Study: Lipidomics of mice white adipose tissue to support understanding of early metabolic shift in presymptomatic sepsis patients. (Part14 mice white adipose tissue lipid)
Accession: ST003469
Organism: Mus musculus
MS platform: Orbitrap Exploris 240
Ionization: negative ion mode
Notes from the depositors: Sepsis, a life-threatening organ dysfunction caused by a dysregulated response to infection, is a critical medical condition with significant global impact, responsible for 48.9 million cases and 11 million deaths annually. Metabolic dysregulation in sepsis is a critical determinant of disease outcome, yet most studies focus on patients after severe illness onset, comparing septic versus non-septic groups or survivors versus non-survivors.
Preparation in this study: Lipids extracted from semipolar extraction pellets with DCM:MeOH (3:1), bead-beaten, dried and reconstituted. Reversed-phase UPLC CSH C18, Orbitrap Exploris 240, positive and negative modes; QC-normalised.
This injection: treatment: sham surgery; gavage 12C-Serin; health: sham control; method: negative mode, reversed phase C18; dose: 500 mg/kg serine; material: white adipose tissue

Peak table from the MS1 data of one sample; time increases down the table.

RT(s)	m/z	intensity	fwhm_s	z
603	221.842	4.1e5	43	-
603	215.868	3.2e5	45	-
603	724.309	2.7e5	8	1
605	219.845	5.4e5	44	-
607	207.837	4.4e5	29	-
607	205.840	4.2e5	32	-
607	1088.122	3.4e5	12	-
607	1074.093	2.7e6	14	1
607	1082.121	2.0e6	11	1
607	1098.199	1.2e6	12	-
607	1078.089	3.9e5	14	1
607	1110.064	3.2e5	9	-
607	1112.060	2.7e5	10	-
608	1072.095	2.3e6	15	1
609	1021.182	2.1e6	12	1
609	1019.182	1.7e6	11	1
609	1053.168	1.1e6	14	1
609	1099.198	1.1e6	12	1
609	1046.200	6.7e5	11	1
609	1111.063	2.8e5	8	-
610	1097.198	1.3e6	11	-
610	996.095	6.9e5	10	1
610	977.175	2.9e5	9	1
610	1077.091	6.9e5	14	-
610	945.183	3.6e5	11	-
612	984.206	1.5e6	20	1
612	1128.035	8.6e5	10	1
612	1126.036	5.0e5	10	1
612	943.185	3.3e5	11	1
613	1138.063	1.5e6	10	1
613	1090.059	7.8e5	10	-
613	1006.119	4.1e5	10	-
613	946.183	3.1e5	11	-
613	1096.053	2.9e5	11	-
613	1108.071	2.7e5	13	-
613	595.101	1.5e6	8	1
613	1091.061	8.7e5	10	-
614	803.105	3.1e6	10	1
614	983.205	1.8e6	31	-
614	1036.117	1.3e6	8	1
614	1003.170	1.2e6	10	1
614	1136.064	1.0e6	10	1
614	1100.089	1.6e6	10	1
614	1092.058	1.2e6	11	1
614	1001.172	9.8e5	10	1
614	987.203	5.6e5	18	-
614	1110.126	3.9e5	8	1
614	1011.151	3.7e5	8	-
614	820.156	2.7e5	8	1
615	1007.167	2.3e6	10	1
615	1079.189	8.0e5	9	1
615	1127.166	6.5e5	9	1
615	922.150	4.9e5	8	1
615	1105.083	4.9e5	10	1
615	1031.186	4.5e5	7	1
616	1039.116	8.0e5	9	-
616	960.549	5.2e5	12	-
616	966.565	3.7e5	9	1
617	921.150	5.1e5	10	-
617	1015.198	3.3e5	7	1
617	1082.183	3.3e5	11	1
618	898.578	9.5e5	12	1
618	249.978	3.8e5	131	-
618	1028.535	3.7e5	12	1
618	1066.084	3.5e5	13	1
619	820.562	3.3e5	12	1
619	961.552	3.1e5	12	-
620	1196.031	6.7e5	8	-
620	206.973	1.8e6	45	-
620	716.523	6.6e5	14	1
620	1206.061	6.3e5	10	1
620	957.120	6.2e5	12	-
620	1061.138	5.8e5	10	-
620	210.950	4.2e5	46	-
620	256.955	4.0e5	46	-
620	1161.059	3.1e5	8	-
620	221.025	2.8e5	30	-
621	953.122	2.2e6	14	1
621	1088.153	7.4e5	6	1
621	1063.137	7.0e5	9	1
621	1187.135	5.4e5	9	1
621	1151.031	2.7e5	8	1
622	1198.029	1.1e6	8	1
622	1208.059	8.5e5	8	1
622	1139.154	7.8e5	8	1
622	1197.031	6.5e5	9	-
622	1153.030	3.5e5	8	1
622	1216.088	2.9e5	9	1
622	1222.107	2.8e5	7	1
622	750.325	5.5e5	5	1
622	1062.139	5.3e5	9	-
622	958.120	3.1e5	10	1
622	1162.056	2.8e5	9	1
623	935.111	9.2e5	12	-
624	936.111	1.6e6	9	1
624	928.080	1.1e6	5	1
624	918.051	2.8e5	5	1
625	917.186	1.1e6	5	1
625	926.081	9.6e5	5	1
626	1006.123	1.1e6	5	1
626	978.170	4.6e5	6	1
626	977.168	4.4e5	6	-
626	988.043	3.5e5	5	1
626	986.046	3.0e5	5	1
626	996.085	8.7e5	10	1
626	856.606	5.1e5	12	1
626	922.079	3.7e5	5	1
626	903.152	3.6e5	5	1
626	933.108	2.9e5	3	1
626	932.108	2.8e5	5	-
627	995.078	4.8e5	9	-
627	943.185	4.1e5	8	-
627	945.183	4.7e5	7	1
627	944.185	4.1e5	6	-
629	508.122	4.7e5	9	-
629	1013.089	3.9e5	7	1
629	748.135	1.3e6	10	1
629	1013.200	1.1e6	11	-
629	912.205	8.3e5	11	1
629	1111.106	7.4e5	35	-
629	971.199	4.1e5	8	-
629	673.098	3.6e5	5	-
629	372.901	3.2e5	7	-
630	1069.144	5.2e5	15	-
631	461.116	2.9e6	9	1
631	728.108	2.5e6	8	-
631	889.196	1.3e6	9	1
631	507.121	1.1e6	9	-
631	789.144	1.1e6	10	1
631	986.204	1.0e6	9	-
631	878.129	7.5e5	10	-
631	671.099	7.0e5	12	-
631	1147.088	4.8e5	4	-
631	792.143	3.3e5	7	-
632	729.107	1.9e6	9	1
632	1026.396	1.5e6	4	-
632	805.195	6.9e5	10	-
632	1140.082	6.1e5	27	-
632	1132.127	5.7e5	16	-
632	731.176	4.1e5	16	-
632	653.088	2.9e5	6	-
633	203.087	2.1e6	12	-
633	225.032	7.0e5	12	-
633	201.071	5.5e5	10	-
633	509.119	4.6e5	6	-
633	226.024	4.5e5	10	-
633	1094.241	1.5e6	16	-
633	1071.153	7.3e5	17	-
633	256.568	5.3e5	10	-
633	1045.172	4.5e5	15	-
633	672.099	3.9e5	14	-
633	257.067	3.4e5	10	-
634	1033.246	2.1e6	10	1
634	729.177	9.2e5	12	1
634	743.183	5.1e5	8	-
634	1070.145	5.1e5	16	-
634	227.492	4.7e5	8	-
634	391.091	3.3e5	6	-
634	1057.242	3.3e5	12	-
635	1142.085	1.3e6	21	1
635	1046.239	1.3e6	17	1
635	803.196	1.2e6	10	1
635	203.074	1.1e6	8	-
635	1043.174	7.1e5	12	-
635	1079.171	7.0e5	13	1
635	1164.122	6.3e5	10	1
635	256.817	5.2e5	10	-
635	256.318	5.0e5	11	-
635	1130.116	4.7e5	13	-
635	1109.107	2.4e6	35	1
635	767.542	2.1e6	11	-
635	316.075	1.6e6	11	-
635	299.043	1.3e6	10	-
635	317.072	6.1e5	8	-
635	288.937	5.5e5	9	-
635	1082.172	4.7e5	10	-
635	1059.232	4.6e5	12	1
635	1046.174	4.2e5	13	-
635	806.196	3.2e5	14	-
635	732.175	2.8e5	7	-
636	315.058	3.6e5	9	-
636	1109.176	3.0e5	6	-
637	1045.240	2.3e6	17	-
637	1026.145	1.8e6	7	-
637	298.047	1.8e6	10	-
637	1025.145	1.7e6	7	-
637	1100.213	1.0e6	25	-
637	1044.174	5.6e5	12	-
637	834.526	5.2e5	8	-
637	1133.129	4.7e5	16	-
637	256.809	3.3e5	5	-
637	1055.247	1.1e6	11	1
637	951.143	1.0e6	11	1
637	1145.086	9.7e5	14	1
637	372.901	3.7e5	24	-
638	1050.252	7.9e5	12	-
638	1141.088	7.2e5	16	-
638	743.542	6.2e5	15	-
638	768.545	5.5e5	11	-
638	239.075	2.8e5	3	-
638	937.110	2.7e5	9	-
638	877.214	5.0e5	25	1
638	1101.211	3.8e5	14	-
640	1029.169	1.0e6	13	-
640	951.233	7.0e5	20	1
640	1129.114	4.1e5	19	-
640	879.213	4.0e5	37	-
641	1124.170	2.7e6	24	1
641	1099.214	2.2e6	25	-
641	641.107	1.4e6	7	1
641	1093.239	1.4e6	18	-
641	742.539	1.2e6	12	-
641	801.126	6.7e5	7	1
641	892.176	5.9e5	6	-
641	505.051	3.3e5	9	-
641	1139.231	2.9e5	8	1
641	1048.238	2.8e5	5	-
642	945.182	3.3e5	9	-
642	981.225	3.2e5	7	-
642	1090.124	3.2e5	7	-
642	1177.175	4.2e5	13	1
642	1175.174	3.8e5	9	1
644	877.136	1.6e6	12	1
644	1112.101	2.9e5	14	-
644	1011.200	2.0e6	10	1
644	804.105	1.1e6	11	-
644	1128.175	6.9e5	20	-
644	943.184	3.3e5	8	1
645	969.189	1.5e6	12	1
645	805.104	9.9e5	10	1
646	803.104	1.5e6	10	-
647	875.145	2.1e6	10	1
647	1001.172	2.9e5	9	1
647	1121.136	2.8e5	22	-
648	1129.174	4.2e5	12	-
648	1148.091	3.8e5	14	1
648	1003.168	3.4e5	9	1
650	1147.090	4.6e5	24	-
650	1136.064	4.4e5	9	1
651	1138.064	6.2e5	10	1
656	988.046	4.9e5	11	-
659	746.137	5.6e5	10	1
659	986.049	3.7e5	12	1
659	989.047	3.0e5	12	1
659	891.176	1.1e6	9	1
659	996.077	5.5e5	12	1
659	977.152	3.9e5	11	1
659	780.336	3.0e5	12	1
660	743.139	2.0e6	11	1
660	801.126	7.5e5	9	-
660	802.127	6.2e5	9	1
661	210.950	3.5e5	112	-
661	1131.132	1.1e6	11	1
661	705.512	6.3e5	11	1
661	788.367	2.9e5	11	1
662	1199.121	2.7e5	10	1
663	953.122	1.9e6	12	1
663	256.955	3.0e5	109	-
664	776.341	7.9e5	13	1
665	1071.167	2.5e6	10	1
665	1063.136	5.2e5	22	1
665	786.369	4.4e5	12	-
665	1139.154	7.6e5	24	1
665	1088.160	4.5e5	27	1
665	1062.138	4.0e5	28	-
665	810.526	3.4e5	10	1
667	1061.138	4.0e5	25	-
669	1162.055	5.6e5	11	1
669	1160.055	4.3e5	9	1
669	1152.026	4.2e5	11	1
671	1151.029	2.7e5	13	-
671	774.544	5.0e5	11	1
675	1207.061	4.0e5	24	-
676	983.205	4.3e5	13	1
676	936.112	3.4e5	26	1
676	1187.135	3.9e5	24	1
676	935.111	3.2e5	13	-
676	1186.002	2.8e5	16	1
677	1198.030	1.3e6	13	1
677	1196.031	8.4e5	13	1
677	1208.059	4.7e5	24	1
677	1188.002	4.7e5	15	1
677	1206.061	4.2e5	22	-
681	206.973	2.3e6	104	-
681	1124.170	1.2e6	3	1
681	235.926	6.6e5	95	-
681	249.978	6.6e5	10	-
681	225.897	3.4e5	10	-
681	231.932	3.4e5	3	-
681	352.853	3.3e5	3	-
681	221.025	3.3e5	81	-
681	1074.096	3.3e5	26	1
681	239.949	3.2e5	6	-
681	1084.127	3.0e5	18	-
684	1073.099	2.9e5	26	-
685	1072.169	1.5e6	11	-
685	1074.167	9.2e5	11	1
687	1071.169	1.5e6	11	-
687	1073.168	1.5e6	11	-
688	982.014	4.1e5	12	-
688	1081.142	3.6e5	11	1
688	1072.101	3.5e5	27	-
689	990.044	2.7e6	13	1
689	862.184	7.5e5	10	-
689	864.183	3.4e5	9	1
689	748.135	3.2e5	10	1
690	996.077	2.7e6	12	-
690	1002.100	4.4e5	12	1
690	1070.115	4.5e5	11	-
690	1080.142	3.5e5	12	-
691	977.153	2.1e6	12	1
691	861.184	9.5e5	9	-
691	815.178	7.3e5	10	-
691	1010.129	6.6e5	12	1
691	863.183	6.3e5	10	-
691	949.159	4.7e5	14	-
691	789.144	3.9e5	9	-
692	998.075	2.6e6	12	1
692	997.078	2.3e6	11	-
692	978.018	1.5e6	13	1
692	976.020	1.0e6	13	1
692	1006.105	9.0e5	11	1
692	1020.154	2.8e5	11	1
692	816.179	6.2e5	9	1
694	950.160	4.1e5	14	1
706	1150.025	3.0e5	11	1
707	1152.026	4.6e5	12	1
707	1139.153	3.4e5	15	-
707	1073.167	3.1e5	24	1
708	1063.136	2.8e5	18	-
709	1140.155	2.7e5	24	1
711	700.528	5.0e5	13	1
711	1188.001	4.8e5	17	1
712	1029.158	1.1e6	18	-
713	1208.058	3.2e5	13	-
714	219.845	5.9e5	103	-
714	1030.158	5.5e5	17	1
715	1198.030	8.9e5	13	1
715	1196.032	6.0e5	13	1
715	207.837	5.7e5	90	-
715	205.840	4.9e5	91	-
715	215.868	4.0e5	101	-
715	1189.998	3.5e5	18	-
719	221.842	3.9e5	106	-
719	1242.075	3.4e5	12	-
720	1115.213	3.4e5	13	1
720	1231.199	3.1e5	11	-
721	1243.075	2.9e5	12	-
722	1117.211	4.0e5	12	-
722	1162.055	3.8e5	11	1
722	1150.111	3.2e5	20	-
723	1147.110	5.0e5	17	-
724	1160.055	2.8e5	12	1
725	1148.110	6.6e5	14	1
725	1146.110	5.2e5	17	-
726	750.544	7.2e5	14	1
726	1058.225	4.1e5	14	1
726	1113.131	3.8e5	19	-
729	1057.224	3.8e5	14	-
731	1080.195	1.2e6	10	-
731	968.193	1.0e6	13	-
731	1082.192	6.1e5	11	1
731	1130.167	5.2e5	12	-
731	876.145	4.9e5	12	1
731	1099.175	2.7e5	12	1
732	1102.088	1.9e6	10	1
732	1138.063	1.8e6	14	1
732	1100.090	1.6e6	11	1
732	1092.058	1.6e6	12	1
732	1003.170	1.3e6	11	1
732	1127.169	1.0e6	12	1
732	1110.126	6.7e5	17	1
732	953.122	6.0e5	16	-
732	804.105	3.0e5	11	-
733	965.195	2.1e6	12	1
733	893.155	1.7e6	10	1
733	1079.188	1.3e6	11	-
733	1136.065	1.3e6	12	1
733	1081.194	1.2e6	10	-
733	1029.190	1.2e6	8	1
733	1001.171	1.1e6	11	1
733	1128.036	1.0e6	12	1
733	1090.060	1.0e6	12	1
733	969.190	6.3e5	16	1
733	1126.036	6.2e5	13	1
733	1070.112	3.7e5	18	-
733	1063.067	3.1e5	13	-
733	1073.105	2.9e5	18	-
733	1131.170	2.8e5	12	1
734	875.144	6.2e5	13	-
734	1006.170	3.2e5	10	1
734	202.079	8.2e5	21	1
734	803.104	3.6e5	12	-
735	1072.107	4.3e5	18	-
735	1071.106	3.2e5	18	-
736	954.122	5.3e5	16	1
736	1062.065	3.7e5	12	-
738	1198.029	7.3e5	12	1
738	1060.068	3.1e5	12	1
738	1208.057	3.0e5	13	1
